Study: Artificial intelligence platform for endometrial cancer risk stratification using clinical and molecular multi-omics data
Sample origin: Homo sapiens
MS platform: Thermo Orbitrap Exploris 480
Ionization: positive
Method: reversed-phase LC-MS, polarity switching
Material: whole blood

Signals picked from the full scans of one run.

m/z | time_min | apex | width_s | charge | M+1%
203.128 | 10.01 | 8.4e6 | 3 | 1 | 11
465.334 | 10.01 | 7.8e6 | 3 | 1 | 23
427.378 | 10.02 | 7.6e7 | 3 | 1 | 29
90.091 | 10.02 | 9.9e6 | 10 | - | -
444.405 | 10.02 | 7.3e6 | 3 | 1 | 24
139.112 | 10.02 | 7.2e6 | 3 | 1 | 9
315.253 | 10.02 | 7.0e6 | 3 | 1 | 19
132.138 | 10.03 | 1.9e8 | 15 | - | -
118.122 | 10.03 | 1.8e8 | 7 | - | -
88.112 | 10.03 | 7.1e7 | 18 | - | -
74.060 | 10.03 | 4.9e7 | 9 | - | -
786.600 | 10.04 | 7.1e7 | 19 | 1 | 50
804.553 | 10.04 | 1.9e7 | 9 | 1 | 50
778.537 | 10.04 | 1.1e7 | 5 | 1 | 46
103.131 | 10.06 | 2.2e7 | 3 | - | -
830.569 | 10.07 | 2.6e7 | 5 | 1 | 54
102.091 | 10.11 | 1.9e7 | 7 | - | -
72.081 | 10.11 | 1.1e7 | 7 | - | -
86.097 | 10.12 | 3.3e7 | 5 | 1 | 7
429.373 | 10.13 | 9.3e6 | 3 | 1 | 34
531.408 | 10.14 | 2.7e7 | 4 | 1 | 32
589.461 | 10.14 | 7.4e6 | 4 | 1 | 37
88.112 | 10.16 | 6.5e7 | 3 | - | -
74.060 | 10.16 | 4.7e7 | 3 | - | -
102.091 | 10.16 | 1.8e7 | 4 | - | -
627.534 | 10.17 | 1.0e7 | 7 | 1 | 49
754.537 | 10.19 | 1.4e7 | 5 | 1 | 52
72.081 | 10.20 | 1.1e7 | 6 | - | -
792.553 | 10.22 | 6.5e6 | 5 | 1 | 45
806.569 | 10.24 | 1.0e8 | 6 | 1 | 49
429.373 | 10.24 | 1.6e7 | 5 | 1 | 32
118.122 | 10.26 | 1.8e8 | 11 | - | -
86.097 | 10.26 | 3.2e7 | 7 | - | -
90.091 | 10.26 | 9.8e6 | 8 | - | -
103.131 | 10.28 | 2.1e7 | 3 | - | -
780.553 | 10.29 | 9.0e7 | 5 | 1 | 48
132.138 | 10.31 | 1.9e8 | 23 | - | -
74.060 | 10.31 | 4.8e7 | 2 | - | -
86.097 | 10.31 | 3.3e7 | 10 | - | -
76.076 | 10.31 | 1.0e7 | 34 | - | -
72.081 | 10.33 | 1.1e7 | 3 | - | -
90.091 | 10.34 | 9.8e6 | 16 | - | -
756.553 | 10.35 | 4.0e7 | 5 | 1 | 49
730.537 | 10.35 | 1.6e7 | 5 | 1 | 47
832.584 | 10.37 | 1.5e7 | 7 | 1 | 56
72.081 | 10.38 | 1.1e7 | 9 | - | -
923.684 | 10.40 | 9.6e6 | 5 | 1 | 64
937.700 | 10.40 | 6.5e6 | 5 | 1 | 58
806.569 | 10.42 | 1.8e8 | 10 | 1 | 52
89.619 | 10.42 | 6.5e6 | 10 | - | -
102.091 | 10.45 | 1.6e7 | 9 | - | -
76.076 | 10.45 | 8.9e6 | 3 | - | -
88.112 | 10.49 | 7.5e7 | 11 | - | -
86.097 | 10.49 | 3.5e7 | 6 | - | -
701.559 | 10.49 | 2.0e7 | 6 | 1 | 46
72.081 | 10.49 | 1.2e7 | 11 | - | -
102.091 | 10.53 | 1.5e7 | 14 | - | -
132.138 | 10.54 | 1.9e8 | 3 | - | -
88.112 | 10.57 | 8.6e7 | 3 | - | -
808.584 | 10.57 | 8.1e7 | 6 | 1 | 50
86.953 | 10.58 | 8.0e6 | 3 | - | -
899.684 | 10.60 | 1.6e7 | 5 | 1 | 51
913.700 | 10.60 | 1.1e7 | 5 | 1 | 62
782.569 | 10.61 | 3.0e8 | 11 | 1 | 48
132.138 | 10.61 | 2.3e8 | 3 | - | -
88.112 | 10.62 | 1.1e8 | 3 | - | -
76.076 | 10.62 | 1.2e7 | 11 | - | -
74.060 | 10.65 | 2.9e7 | 6 | - | -
72.081 | 10.66 | 1.7e7 | 6 | 1 | 7
102.128 | 10.70 | 5.8e8 | 63 | 1 | 0
88.112 | 10.70 | 1.5e8 | 8 | 1 | 6
86.097 | 10.70 | 5.8e7 | 10 | 1 | 6
103.131 | 10.70 | 4.4e7 | 14 | 1 | 3
146.154 | 10.70 | 4.4e7 | 23 | 1 | 10
158.154 | 10.70 | 4.2e7 | 22 | 1 | 10
133.142 | 10.70 | 2.7e7 | 23 | - | -
119.126 | 10.70 | 2.4e7 | 4 | - | -
90.091 | 10.70 | 1.6e7 | 17 | - | -
142.159 | 10.70 | 1.4e7 | 21 | 1 | 11
118.119 | 10.71 | 6.6e6 | 8 | - | -
840.622 | 10.72 | 9.0e6 | 11 | 1 | 60
132.138 | 10.73 | 3.2e8 | 10 | - | -
76.076 | 10.73 | 2.0e7 | 9 | 1 | 4
118.122 | 10.75 | 3.6e8 | 12 | 1 | 0
86.097 | 10.75 | 5.8e7 | 5 | - | -
119.126 | 10.75 | 2.4e7 | 6 | 1 | 3
72.081 | 10.75 | 2.1e7 | 8 | - | -
104.107 | 10.75 | 2.0e7 | 16 | 1 | 6
263.270 | 10.75 | 1.5e7 | 9 | 1 | 18
100.112 | 10.75 | 1.5e7 | 19 | 1 | 8
804.551 | 10.75 | 7.6e6 | 13 | 1 | 50
249.254 | 10.76 | 3.2e7 | 9 | 1 | 15
235.238 | 10.76 | 2.9e7 | 8 | 1 | 15
74.060 | 10.77 | 1.7e7 | 7 | - | -
102.091 | 10.78 | 8.3e6 | 8 | - | -
293.098 | 10.79 | 8.3e6 | 5 | 1 | 9
315.080 | 10.80 | 1.3e7 | 5 | 1 | 11
524.371 | 10.81 | 2.1e7 | 5 | 1 | 32
496.340 | 10.82 | 4.8e7 | 3 | 1 | 28
518.322 | 10.82 | 1.3e7 | 3 | 1 | 26
520.340 | 10.82 | 1.2e7 | 3 | 1 | 30
522.356 | 10.82 | 9.2e6 | 3 | 1 | 31
104.992 | 10.87 | 9.8e6 | 10 | - | -
140.105 | 10.87 | 8.1e6 | 10 | 1 | 5
88.112 | 10.95 | 1.6e7 | 9 | - | -
75.055 | 10.95 | 7.4e6 | 33 | 1 | 3
98.975 | 10.98 | 1.1e7 | 3 | - | -
104.992 | 11.00 | 7.1e6 | 17 | - | -
140.002 | 11.01 | 3.1e7 | 5 | 1 | 5
158.013 | 11.01 | 1.4e7 | 33 | 1 | 5
262.982 | 11.02 | 1.5e7 | 20 | 1 | 7
98.975 | 11.02 | 1.4e7 | 3 | - | -
180.979 | 11.02 | 9.2e6 | 23 | 1 | 5
344.985 | 11.02 | 7.6e6 | 17 | - | -
102.128 | 11.16 | 1.8e7 | 11 | - | -
98.975 | 11.22 | 1.5e7 | 5 | - | -
79.018 | 11.27 | 7.9e6 | 17 | - | -
98.975 | 11.31 | 1.8e7 | 5 | - | -
79.018 | 11.31 | 8.8e6 | 3 | - | -
79.018 | 11.46 | 9.4e6 | 9 | - | -
79.018 | 11.51 | 9.1e6 | 11 | - | -
98.975 | 11.54 | 2.2e7 | 12 | - | -
98.975 | 11.64 | 2.1e7 | 9 | - | -
79.018 | 11.72 | 7.6e6 | 8 | - | -
98.975 | 11.83 | 2.1e7 | 7 | - | -
98.975 | 11.95 | 2.2e7 | 3 | - | -
